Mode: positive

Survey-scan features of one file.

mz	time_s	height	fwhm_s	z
156.967	361	1.4e1	8	-
469.084	362	7.0e1	4	-
631.120	362	7.1e1	3	-
113.970	363	6.4e1	4	-
110.023	363	1.9e1	16	-
1493.930	363	1.9e1	4	-
353.071	364	2.8e1	3	-
527.124	365	4.4e1	5	-
102.018	365	1.7e1	13	-
509.113	365	1.4e1	4	-
671.140	365	4.6e1	5	-
690.169	367	6.4e1	4	-
141.960	367	4.7e1	6	-
186.957	367	4.2e1	18	-
711.130	367	2.0e1	3	-
829.208	367	1.6e1	5	-
570.299	368	3.2e1	4	-
282.044	368	1.7e1	6	-
817.170	369	4.3e1	6	-
528.259	369	1.5e1	4	-
865.195	369	3.2e1	6	-
283.140	369	3.1e1	4	-
169.979	370	1.5e1	3	-
447.199	372	2.6e1	4	-
130.014	372	1.3e1	6	-
824.257	373	3.3e1	5	-
801.193	373	1.3e1	6	-
342.299	374	6.3e1	4	-
112.020	374	2.5e1	23	-
855.260	374	2.1e1	2	-
115.079	374	3.2e1	3	-
111.989	374	2.2e1	8	-
287.044	376	6.0e1	4	-
186.953	376	4.3e1	9	-
509.113	377	3.5e1	4	-
139.990	377	1.8e1	4	-
331.066	377	3.3e1	5	-
130.013	377	2.0e1	2	-
100.511	377	1.6e1	9	-
158.003	378	3.1e1	9	-
613.110	379	3.1e1	4	-
145.938	379	1.3e1	4	-
301.242	380	5.9e1	4	-
171.992	380	1.3e1	6	-
143.039	380	1.3e1	6	-
128.954	380	5.6e1	13	-
112.959	380	1.4e1	8	-
457.087	381	6.4e1	3	-
475.096	381	3.6e1	4	-
295.095	381	2.6e1	4	-
145.054	382	1.8e1	3	-
100.515	384	1.6e1	14	-
547.249	385	4.8e1	4	-
281.218	385	2.5e1	4	-
112.019	385	2.7e1	3	-
141.963	386	4.5e1	33	-
130.013	386	1.6e1	4	-
158.006	387	3.4e1	8	-
419.079	388	5.7e1	5	1
130.970	388	6.6e1	138	-
110.022	388	1.7e1	15	-
166.090	388	1.6e1	4	-
405.104	389	3.3e1	2	-
102.015	390	1.3e1	6	-
130.012	391	2.0e1	8	-
110.024	392	1.9e1	6	-
699.144	393	5.7e1	5	-
112.020	393	2.8e1	14	-
846.393	393	1.7e1	3	-
169.978	393	1.7e1	5	-
139.987	393	1.5e1	5	-
186.956	393	4.8e1	17	-
158.003	394	3.7e1	10	-
128.955	396	5.7e1	19	-
800.239	396	3.3e1	4	-
159.965	396	1.7e1	6	-
567.280	397	4.9e1	4	-
769.295	397	2.8e1	4	-
531.256	397	2.1e1	3	-
729.316	397	2.0e1	5	-
110.021	398	2.6e1	3	-
226.092	400	2.0e1	3	-
171.995	402	1.4e1	5	-
115.970	402	1.6e1	10	-
110.024	403	2.1e1	4	-
100.513	403	1.9e1	8	-
141.963	403	4.1e1	9	-
785.360	404	2.2e1	5	-
139.992	404	1.7e1	10	-
169.975	405	2.0e1	3	-
785.697	405	1.3e1	3	-
115.965	406	1.7e1	5	-
643.117	406	1.3e1	3	-
158.007	407	3.1e1	5	-
112.963	408	1.4e1	7	-
113.969	408	5.9e1	11	-
169.979	409	1.8e1	7	-
186.957	410	3.9e1	9	-
111.991	410	1.9e1	3	-
154.997	410	1.7e1	6	-
